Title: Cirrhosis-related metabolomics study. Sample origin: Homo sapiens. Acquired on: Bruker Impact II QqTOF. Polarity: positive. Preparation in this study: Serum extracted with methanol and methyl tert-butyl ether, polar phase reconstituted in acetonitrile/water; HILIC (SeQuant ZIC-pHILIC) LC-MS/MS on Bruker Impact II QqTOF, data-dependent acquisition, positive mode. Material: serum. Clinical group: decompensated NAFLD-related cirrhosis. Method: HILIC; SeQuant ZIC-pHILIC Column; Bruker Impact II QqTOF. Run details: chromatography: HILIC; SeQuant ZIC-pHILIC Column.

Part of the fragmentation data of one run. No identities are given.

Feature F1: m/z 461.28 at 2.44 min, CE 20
* 257.18/100
* 89.06/54
* 427.28/48
* 443.27/44
* 425.26/42
* 133.09/37
* 255.17/26
* 171.11/24
* 429.26/20
* 123.09/20
* 445.29/18
* 187.10/17
* 169.09/17
* 258.18/15
* 428.28/14
* 103.08/14
* 151.08/11
* 426.27/11
* 444.28/11
* 239.17/10
* 189.12/9
* 69.07/9

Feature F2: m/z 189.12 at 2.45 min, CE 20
* 109.11/100
* 67.06/57

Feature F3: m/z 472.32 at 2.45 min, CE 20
* 89.06/100
* 117.06/74
* 103.04/73
* 133.09/63
* 472.32/57
* 457.31/54
* 103.08/51
* 455.29/43
* 147.11/28
* 177.12/16
* 87.05/15
* 101.06/15
* 439.27/15
* 441.26/13
* 191.13/13
* 456.30/12
* 257.18/11
* 145.13/11
* 161.09/11
* 458.31/11
* 131.08/11
* 161.12/8

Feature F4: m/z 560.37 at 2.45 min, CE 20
* 560.37/100
* 89.06/75
* 103.04/57
* 133.09/53
* 117.06/42
* 103.08/42
* 147.11/29
* 177.12/20
* 543.35/20
* 529.35/16
* 191.13/11
* 87.05/11
* 161.09/11
* 545.36/10
* 558.39/10
* 147.07/10
* 558.41/9
* 131.08/8
* 547.35/7
* 101.10/7
* 101.06/7
* 85.07/6

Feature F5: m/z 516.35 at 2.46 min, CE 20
* 103.04/100
* 516.35/100
* 89.06/99
* 117.06/88
* 133.09/75
* 103.08/57
* 485.32/54
* 464.29/47
* 499.32/35
* 147.11/34
* 229.15/29
* 501.33/22
* 503.33/20
* 87.05/20
* 500.32/18
* 177.12/18
* 315.22/16
* 101.06/15
* 147.07/14
* 257.18/14
* 465.29/14
* 482.30/14

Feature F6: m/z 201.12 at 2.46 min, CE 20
* 95.09/100
* 123.08/62
* 93.07/54
* 81.07/52

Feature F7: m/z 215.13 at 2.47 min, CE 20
* 83.09/100
* 69.07/76
* 133.11/75
* 95.09/72
* 151.12/50
* 101.06/49
* 111.09/48
* 67.06/46
* 215.13/46
* 81.07/46
* 179.11/41
* 109.11/39
* 137.10/34
* 111.05/34
* 91.06/31
* 161.10/30
* 129.06/29
* 201.12/23
* 157.09/21
* 183.11/20
* 161.14/20
* 83.05/19

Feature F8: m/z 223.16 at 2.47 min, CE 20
* 89.06/100
* 103.08/58

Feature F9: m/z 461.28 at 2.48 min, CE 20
* 257.18/100
* 443.27/65
* 425.26/61
* 255.17/36
* 427.28/32
* 123.09/31
* 89.06/29
* 171.11/24
* 187.10/22
* 169.09/20
* 133.09/19
* 258.18/16
* 444.28/15
* 426.26/14
* 151.08/14
* 239.17/14
* 189.12/13
* 429.25/12
* 153.10/10
* 141.10/9
* 445.29/9
* 125.10/9

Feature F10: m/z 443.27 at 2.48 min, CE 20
* 89.06/100
* 133.09/53
* 257.18/41
* 103.04/31
* 427.29/30
* 425.26/30
* 103.08/27
* 429.28/26
* 443.27/23
* 117.06/22
* 147.11/20
* 255.17/17
* 177.12/16
* 424.16/15
* 123.09/14
* 436.78/14
* 428.27/13
* 131.07/11
* 426.27/11
* 425.14/11
* 428.30/10
* 87.05/10

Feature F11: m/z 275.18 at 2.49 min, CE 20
* 97.11/100
* 125.10/92
* 171.11/78
* 257.18/71
* 83.09/57
* 189.12/55
* 69.07/54
* 157.09/21
* 107.09/20
* 243.17/16
* 175.10/13
* 111.09/13
* 81.07/12
* 258.18/11
* 67.06/9
* 126.10/8
* 69.04/8
* 153.10/8
* 135.09/8
* 93.07/8
* 79.06/8
* 172.11/7

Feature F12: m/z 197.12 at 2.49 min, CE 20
* 81.07/100
* 91.06/89
* 95.09/79
* 67.06/68

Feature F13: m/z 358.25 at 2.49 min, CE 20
* 89.06/100
* 341.22/68
* 133.09/47
* 177.12/16
* 103.08/12
* 87.05/12
* 339.24/10
* 114.07/10
* 342.23/10
* 147.11/8
* 358.25/7
* 229.15/6
* 283.18/6
* 239.15/6
* 95.09/5

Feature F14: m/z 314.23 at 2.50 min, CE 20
* 89.06/100
* 133.09/47
* 297.20/45
* 269.13/19
* 103.08/14
* 177.12/13
* 87.05/9
* 195.13/7
* 211.14/7
* 298.20/7
* 239.16/5
* 147.11/5
* 229.15/5
* 101.06/5
* 90.07/5
* 270.14/5

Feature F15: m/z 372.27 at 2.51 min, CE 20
* 89.06/100
* 355.24/74
* 133.09/57
* 117.06/31
* 103.08/25
* 103.04/23
* 147.11/23
* 372.27/15
* 353.22/15
* 356.24/13
* 177.12/10
* 131.08/8
* 191.13/7
* 101.06/7
* 87.05/6
* 90.07/6
* 155.11/6
* 118.06/4

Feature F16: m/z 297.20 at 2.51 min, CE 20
* 89.06/100
* 103.08/92
* 281.20/32
* 101.06/24
* 147.11/22
* 133.09/21

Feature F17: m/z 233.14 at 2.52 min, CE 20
* 129.06/100
* 101.06/79
* 111.05/75
* 215.13/28
* 69.07/27
* 83.05/26
* 83.09/21
* 147.07/18
* 111.09/13
* 157.09/11
* 133.11/11
* 197.12/10
* 151.12/9
* 179.11/9
* 106.09/9
* 130.06/9
* 87.08/9
* 91.06/7
* 175.10/7
* 105.09/6
* 112.05/5
* 88.08/5

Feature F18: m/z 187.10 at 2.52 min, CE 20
* 123.09/100
* 95.09/69
* 81.07/62
* 109.11/48
* 79.06/44
* 67.06/38

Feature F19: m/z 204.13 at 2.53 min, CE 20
* 123.09/100
* 95.09/58
* 169.09/29
* 81.07/26
* 187.10/26
* 141.10/26
* 151.08/20
* 79.06/17
* 105.07/14
* 124.09/9
* 67.06/6
* 101.03/4
* 96.09/4
* 93.07/3

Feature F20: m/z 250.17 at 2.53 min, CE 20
* 129.06/100
* 101.06/92
* 215.13/61
* 111.05/60
* 147.07/28
* 69.07/22
* 83.09/22
* 83.05/21
* 157.09/14
* 111.09/10
* 105.10/8
* 216.14/8
* 130.06/7
* 87.08/6
* 233.14/6
* 175.10/5
* 197.12/4
* 102.07/4
* 112.05/3
* 139.08/2
* 89.06/2
* 148.07/2

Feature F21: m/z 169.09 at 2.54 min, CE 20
* 95.09/100
* 81.07/53
* 97.11/53
* 67.06/47
* 79.06/43
* 109.11/33
* 83.09/32
* 123.09/32
* 93.07/20
* 105.07/18

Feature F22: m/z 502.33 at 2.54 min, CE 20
* 502.33/100
* 103.04/87
* 89.06/76
* 117.06/62
* 485.30/46
* 133.09/43
* 103.08/35
* 147.11/29
* 487.32/19
* 471.30/14
* 486.31/13
* 87.05/12
* 131.08/12
* 443.15/12
* 191.13/11
* 161.09/11
* 257.18/10
* 177.12/9
* 101.06/9
* 205.11/8
* 147.07/8
* 489.31/7

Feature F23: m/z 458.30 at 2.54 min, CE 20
* 257.18/100
* 443.27/84
* 425.26/78
* 255.17/49
* 103.04/46
* 123.09/30
* 89.06/29
* 117.06/28
* 169.09/28
* 187.10/27
* 441.28/25
* 171.11/23
* 458.30/22
* 103.08/18
* 133.09/18
* 239.17/18
* 151.08/17
* 189.12/12
* 444.28/10
* 141.10/9
* 125.10/9
* 153.10/8

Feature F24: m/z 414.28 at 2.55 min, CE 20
* 117.06/100
* 103.04/94
* 89.06/83
* 397.25/67
* 399.26/41
* 133.09/38
* 103.08/33
* 414.28/21
* 161.09/15
* 147.11/14
* 101.06/13
* 177.12/12
* 131.07/11
* 398.25/11
* 161.12/10
* 219.13/10
* 87.05/9
* 147.07/8
* 400.27/7
* 263.16/7
* 257.18/6

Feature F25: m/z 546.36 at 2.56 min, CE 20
* 546.36/100
* 103.04/83
* 513.35/73
* 89.06/68
* 117.06/45
* 133.09/43
* 531.36/40
* 257.18/40
* 103.08/29
* 530.20/28
* 529.33/25
* 147.11/23
* 343.25/19
* 514.36/15
* 205.11/15
* 427.28/14
* 544.38/14
* 529.22/14
* 161.09/14
* 177.12/13
* 191.13/13
* 532.36/10

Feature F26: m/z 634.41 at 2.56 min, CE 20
* 634.41/100
* 89.06/98
* 133.09/71
* 103.04/59
* 103.08/52
* 147.11/50
* 632.43/32
* 117.06/24
* 191.13/22
* 101.06/21
* 177.12/21
* 87.05/20
* 147.07/17
* 205.15/13

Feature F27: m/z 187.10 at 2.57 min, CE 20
* 123.09/100
* 95.09/70
* 81.07/48
* 79.06/23
* 151.08/19
* 105.07/16
* 67.06/14
* 124.09/10
* 141.10/8
* 96.09/6

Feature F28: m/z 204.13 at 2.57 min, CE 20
* 123.09/100
* 95.09/64
* 81.07/34
* 169.09/25
* 187.10/22
* 141.10/20
* 151.08/18
* 79.06/17
* 105.07/13
* 124.09/9
* 67.06/5
* 96.09/5
* 188.11/3
* 82.08/3
* 170.10/3
* 142.10/2
* 101.03/2
* 93.07/2
* 80.06/2
* 152.08/2
* 99.09/2
* 85.03/1

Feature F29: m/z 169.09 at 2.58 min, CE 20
* 95.09/100
* 81.07/60
* 79.06/41
* 123.09/33
* 67.06/21
* 105.07/17
* 83.09/13
* 109.11/12

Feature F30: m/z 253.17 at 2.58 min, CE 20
* 101.06/100
* 129.06/99
* 130.06/91
* 89.06/70
* 111.05/67
* 216.14/65
* 102.07/62
* 112.05/54
* 69.07/42
* 83.05/31
* 133.09/27
* 147.07/21
* 70.08/21
* 103.08/17
* 148.07/17
* 83.09/17
* 84.09/15

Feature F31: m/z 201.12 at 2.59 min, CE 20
* 123.09/100
* 95.09/71
* 81.07/31
* 169.09/26
* 141.10/22
* 187.10/21
* 79.06/21
* 151.08/17
* 105.07/15
* 67.06/7
* 69.07/5
* 137.10/5
* 119.09/3
* 101.03/3
* 93.07/3
* 97.07/3
* 99.08/2
* 125.06/2
* 91.06/2
* 133.07/2
* 201.12/2
* 95.05/1

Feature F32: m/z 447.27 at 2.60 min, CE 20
* 257.18/100
* 411.25/97
* 229.15/67
* 89.06/33
* 171.11/32
* 415.24/32
* 429.26/29
* 155.08/26
* 137.06/24
* 133.09/22
* 397.23/22
* 412.25/21
* 227.13/19
* 239.17/17
* 243.17/17
* 125.10/16
* 173.09/16
* 189.12/16
* 241.15/15
* 169.09/14
* 69.07/14
* 258.18/13

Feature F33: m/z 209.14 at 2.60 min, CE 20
* 89.06/100
* 133.09/33

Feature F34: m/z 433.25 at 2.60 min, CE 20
* 257.18/100
* 229.15/89
* 89.06/74
* 415.26/71
* 397.23/47
* 133.09/42
* 401.22/38
* 171.11/26
* 227.13/23
* 189.12/20
* 383.22/16
* 399.24/16
* 119.09/16
* 177.12/15
* 125.10/15
* 433.29/15
* 416.26/15
* 258.18/13
* 213.12/12
* 230.15/11
* 398.23/11
* 123.09/11

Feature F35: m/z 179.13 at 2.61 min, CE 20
* 177.10/100

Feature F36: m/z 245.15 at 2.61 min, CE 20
* 97.11/100
* 125.10/97
* 69.07/93
* 229.15/85
* 83.09/57
* 143.08/52
* 189.12/38
* 171.11/35
* 123.05/34
* 71.05/32
* 67.06/28
* 113.06/27
* 123.09/27
* 79.06/26
* 95.09/26
* 125.06/25
* 95.05/24
* 81.07/22
* 97.07/20
* 141.06/19
* 107.09/18
* 151.08/16

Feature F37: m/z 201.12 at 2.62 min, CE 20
* 123.09/100
* 95.09/54
* 81.07/27
* 169.09/24
* 187.10/24
* 141.10/23
* 151.08/17
* 79.06/13
* 105.07/11
* 69.07/6
* 137.10/6
* 67.06/5
* 125.06/5
* 97.07/4
* 119.09/4
* 93.07/3
* 101.03/3
* 143.08/2
* 201.12/2
* 91.06/2
* 109.11/2
* 99.09/1

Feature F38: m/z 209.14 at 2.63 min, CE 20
* 89.06/100
* 133.09/26

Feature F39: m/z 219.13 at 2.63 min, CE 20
* 137.10/100
* 119.09/72
* 69.07/62
* 201.12/50
* 95.09/42
* 183.11/41
* 125.06/41
* 109.11/39
* 143.08/39
* 97.07/32
* 93.07/30
* 165.10/25
* 91.06/21
* 155.11/19
* 115.04/16
* 87.05/15
* 67.06/14
* 147.09/12
* 79.06/11
* 115.08/11
* 73.07/10

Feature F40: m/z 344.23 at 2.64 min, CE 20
* 89.06/100
* 327.21/85
* 133.09/53
* 177.12/15
* 328.21/12
* 344.24/6
* 87.05/4
* 283.18/4
* 147.11/4
* 90.07/3
* 134.09/3
* 117.06/3
* 329.21/3

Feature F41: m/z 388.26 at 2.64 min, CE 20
* 89.06/100
* 371.24/100
* 133.09/61
* 388.26/20
* 372.24/20
* 177.12/13
* 103.04/12
* 257.18/11
* 90.07/7
* 369.22/7
* 103.08/6
* 369.26/5
* 187.10/5
* 204.13/5
* 147.11/4

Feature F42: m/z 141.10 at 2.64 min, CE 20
* 95.09/100
* 81.07/86
* 79.06/43
* 67.06/35
* 123.09/26
* 97.07/22
* 69.07/17
* 105.07/16
* 93.07/15

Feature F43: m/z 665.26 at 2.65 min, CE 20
* 665.26/100
* 89.06/55
* 315.14/50
* 133.09/38
* 529.22/29
* 443.15/29
* 103.08/28
* 461.16/26
* 147.11/24
* 647.25/21
* 333.11/18
* 191.13/17
* 587.22/15
* 87.05/14
* 177.12/14
* 316.14/13
* 530.21/11
* 315.10/11
* 629.23/10
* 103.04/9
* 101.06/8
* 665.43/8

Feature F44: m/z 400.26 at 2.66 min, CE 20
* 103.04/100
* 383.23/61
* 89.06/54
* 117.06/49
* 133.09/29
* 385.25/23
* 103.08/22
* 400.26/18
* 147.11/15
* 384.24/12
* 87.05/9
* 147.07/8
* 161.09/8
* 383.27/8
* 101.06/7
* 205.11/7

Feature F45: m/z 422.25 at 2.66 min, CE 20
* 387.21/100
* 257.18/51
* 369.20/36
* 388.21/20
* 171.11/17
* 153.10/15
* 125.10/15
* 189.12/11
* 69.07/11
* 258.19/10
* 239.17/10
* 131.04/9
* 199.10/9
* 385.23/8
* 89.06/7
* 85.03/6
* 370.20/6
* 133.09/5
* 405.22/5
* 406.26/5
* 217.11/4
* 143.11/3

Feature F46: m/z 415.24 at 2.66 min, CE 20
* 103.04/100
* 117.06/65
* 89.06/53
* 397.25/38
* 133.09/37
* 399.27/35
* 229.15/30
* 257.18/30
* 103.08/20
* 147.11/19
* 383.21/17
* 227.13/16
* 119.09/15
* 101.06/15

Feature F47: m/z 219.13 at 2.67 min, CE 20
* 69.07/100
* 137.10/67
* 115.04/61
* 201.12/60
* 87.05/59
* 143.08/57
* 125.06/49
* 119.09/42
* 165.10/35
* 97.07/30
* 95.09/28
* 87.09/25
* 91.06/21
* 183.11/21
* 109.11/17
* 155.11/16
* 79.06/16
* 115.08/15
* 93.07/15
* 67.06/12
* 73.07/12
* 147.09/12

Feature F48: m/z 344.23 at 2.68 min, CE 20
* 89.06/100
* 327.21/87
* 133.09/61
* 177.12/15
* 328.21/13
* 103.04/7
* 134.09/6
* 344.24/5
* 90.07/4
* 325.19/4
* 221.14/4
* 87.05/3
* 283.18/3
* 117.06/2
* 329.21/2
* 325.23/2
* 103.08/2

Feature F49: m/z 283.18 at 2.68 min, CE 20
* 89.06/100
* 133.09/40
* 103.08/19
* 267.19/16
* 95.09/13
* 87.05/13
* 283.18/12

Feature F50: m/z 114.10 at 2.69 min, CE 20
* 114.10/100
* 70.07/47

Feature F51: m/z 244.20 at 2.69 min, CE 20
* 226.19/100
* 69.07/64
* 83.09/55
* 97.11/50
* 125.10/46
* 81.07/41
* 107.09/37
* 229.15/34
* 95.09/32
* 143.08/28
* 97.07/27
* 208.18/25
* 171.11/24
* 72.08/23
* 227.19/23
* 163.15/22
* 125.06/21
* 67.06/21
* 79.06/19
* 180.18/18
* 98.07/16
* 121.11/16

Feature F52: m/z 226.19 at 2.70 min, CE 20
* 89.06/100
* 133.09/58
* 95.09/34
* 97.11/31
* 103.08/30
* 83.09/28
* 69.07/23
* 209.14/20
* 81.07/20
* 125.10/16
* 151.10/15
* 109.11/12
* 67.06/11
* 107.09/10
* 226.19/8
* 147.11/8
* 180.18/7
* 97.07/7

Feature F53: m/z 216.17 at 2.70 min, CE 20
* 69.07/100
* 87.05/69
* 115.04/61
* 72.05/56
* 198.16/51
* 95.09/45
* 137.10/45
* 125.06/36
* 83.09/30
* 97.07/30
* 119.09/28
* 201.12/26
* 87.08/24
* 93.07/24
* 143.08/21
* 86.10/20
* 67.06/19
* 97.11/18
* 101.06/16
* 159.16/16
* 165.10/15
* 81.07/14

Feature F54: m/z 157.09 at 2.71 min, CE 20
* 97.07/100
* 67.06/85
* 95.09/83
* 79.06/57

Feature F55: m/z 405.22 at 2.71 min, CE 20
* 257.18/100
* 201.12/30
* 229.15/23
* 373.19/22
* 243.17/18
* 387.21/18
* 125.10/17
* 371.21/16
* 369.20/16
* 258.19/15
* 69.07/13

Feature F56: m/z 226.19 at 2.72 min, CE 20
* 89.06/100
* 133.09/68
* 83.09/34
* 97.11/34
* 95.09/31
* 69.07/26
* 81.07/24
* 209.14/23
* 125.10/21
* 103.08/20
* 107.09/16
* 109.11/15
* 97.07/15
* 151.10/14
* 67.06/12
* 226.19/11
* 123.09/10
* 163.15/9
* 180.18/9

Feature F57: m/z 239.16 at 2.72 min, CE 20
* 89.06/100
* 202.12/75
* 87.05/71
* 115.04/69
* 105.10/51
* 133.09/50
* 224.17/49
* 69.07/47
* 70.08/47
* 181.09/41
* 191.12/40
* 116.05/40
* 88.05/39
* 237.13/33
* 72.08/32
* 106.10/29
* 144.08/28
* 98.06/27
* 103.08/26

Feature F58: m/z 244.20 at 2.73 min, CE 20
* 226.19/100
* 83.09/42
* 97.11/37
* 69.07/31
* 81.07/29
* 95.09/28
* 208.18/27
* 107.09/23
* 180.18/21
* 163.15/18
* 143.07/17
* 67.06/16
* 198.19/16
* 125.10/15
* 79.06/14
* 229.15/13
* 97.07/12
* 125.06/12
* 227.19/12
* 93.07/12
* 121.11/11
* 224.17/11

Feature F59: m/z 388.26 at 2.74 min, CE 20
* 89.06/100
* 371.24/83
* 133.09/43
* 187.10/39
* 103.04/31
* 388.26/21
* 369.22/18
* 204.13/16
* 372.24/15
* 169.09/13
* 117.06/12
* 177.12/10
* 151.08/8
* 229.15/6
* 87.05/6
* 257.18/6
* 370.22/6
* 103.08/6
* 141.10/5

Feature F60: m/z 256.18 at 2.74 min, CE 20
* 89.06/100
* 133.09/49
* 239.16/37
* 69.07/10
* 240.16/7
* 151.10/6
* 177.12/5
* 97.10/4
* 90.07/4
* 195.13/4
* 125.10/4
* 134.10/3
* 95.09/3
* 107.07/3
* 181.09/3

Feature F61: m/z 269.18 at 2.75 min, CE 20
* 89.06/100
* 133.09/39
* 253.17/26
* 151.10/21
* 117.06/18
* 98.99/13
* 103.08/13
* 235.14/11
* 147.11/11

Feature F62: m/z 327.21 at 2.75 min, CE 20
* 89.06/100
* 133.09/68
* 117.06/40

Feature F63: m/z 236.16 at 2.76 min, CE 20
* 115.04/100
* 87.05/60
* 69.07/60
* 105.10/57
* 201.12/40
* 89.06/36
* 87.08/33
* 143.08/31
* 125.06/30
* 97.07/20
* 133.05/11
* 73.07/10
* 133.09/10
* 191.12/7
* 88.05/7
* 161.09/6
* 116.05/6
* 202.12/6
* 115.08/5
* 79.06/5
* 71.05/5
* 70.08/5
